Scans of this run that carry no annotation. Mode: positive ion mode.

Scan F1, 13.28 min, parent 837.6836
- 837.6866 (78)
- 837.6784 (100)
- 807.6348 (11)
- 779.5712 (7)

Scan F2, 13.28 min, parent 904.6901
- 905.1197 (7)
- 905.0602 (3)
- 904.9624 (3)
- 904.8604 (3)
- 904.7372 (17)
- 904.7244 (43)
- 904.7159 (36)
- 904.7032 (62)
- 904.6946 (54)
- 904.6862 (54)
- 904.6777 (100)
- 904.6649 (53)
- 904.6394 (21)
- 904.6097 (21)
- 904.5757 (11)
- 904.5544 (17)

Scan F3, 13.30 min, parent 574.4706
- 574.4709 (100)
- 552.7796 (6)
- 539.3160 (6)
- 530.9911 (6)
- 530.7014 (6)
- 522.2596 (6)
- 515.3887 (6)
- 514.9654 (6)
- 514.8917 (6)
- 487.2647 (6)
- 427.3108 (6)
- 386.2160 (6)
- 59.0634 (12)

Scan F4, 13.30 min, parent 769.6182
- 769.6238 (75)
- 769.6121 (100)
- 628.6024 (16)

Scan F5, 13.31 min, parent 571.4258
- 571.4311 (100)
- 571.4176 (33)
- 562.9013 (13)
- 88.1202 (4)

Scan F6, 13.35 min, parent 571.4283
- 571.4348 (89)
- 571.4246 (100)
- 563.4213 (11)
- 562.9117 (11)
- 59.0658 (5)

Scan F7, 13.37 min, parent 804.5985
- 804.6079 (100)
- 804.5959 (40)
- 804.5879 (45)
- 746.5331 (10)
- 59.0624 (5)

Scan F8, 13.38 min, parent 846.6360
- 846.6425 (100)
- 846.6301 (72)
- 788.5965 (11)
- 184.0727 (5)

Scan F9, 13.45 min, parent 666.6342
- 666.6404 (100)
- 666.6258 (57)
- 665.0508 (4)
- 649.3602 (4)
- 648.6043 (4)
- 636.8948 (4)
- 635.8718 (4)
- 635.3090 (4)
- 631.5326 (4)
- 623.5548 (4)
- 615.4349 (4)
- 311.2947 (4)

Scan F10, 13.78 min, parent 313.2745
- 313.2745 (100)
- 304.2921 (5)
- 296.2593 (20)
- 264.2396 (10)
- 239.0943 (15)
- 183.0298 (10)
- 149.0200 (10)
- 138.0265 (10)
- 91.0530 (10)

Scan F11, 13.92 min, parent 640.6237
- 640.6216 (100)
- 640.6144 (97)
- 605.5474 (55)
- 605.5231 (55)
- 341.2975 (42)
- 340.2986 (42)

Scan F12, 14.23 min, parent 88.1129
- 88.1164 (20)
- 88.1151 (47)
- 88.1138 (100)
- 88.1124 (88)
- 88.1111 (39)
- 88.1098 (13)

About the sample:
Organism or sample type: Homo sapiens
Preparation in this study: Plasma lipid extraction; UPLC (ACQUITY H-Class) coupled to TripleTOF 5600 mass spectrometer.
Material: plasma
Title: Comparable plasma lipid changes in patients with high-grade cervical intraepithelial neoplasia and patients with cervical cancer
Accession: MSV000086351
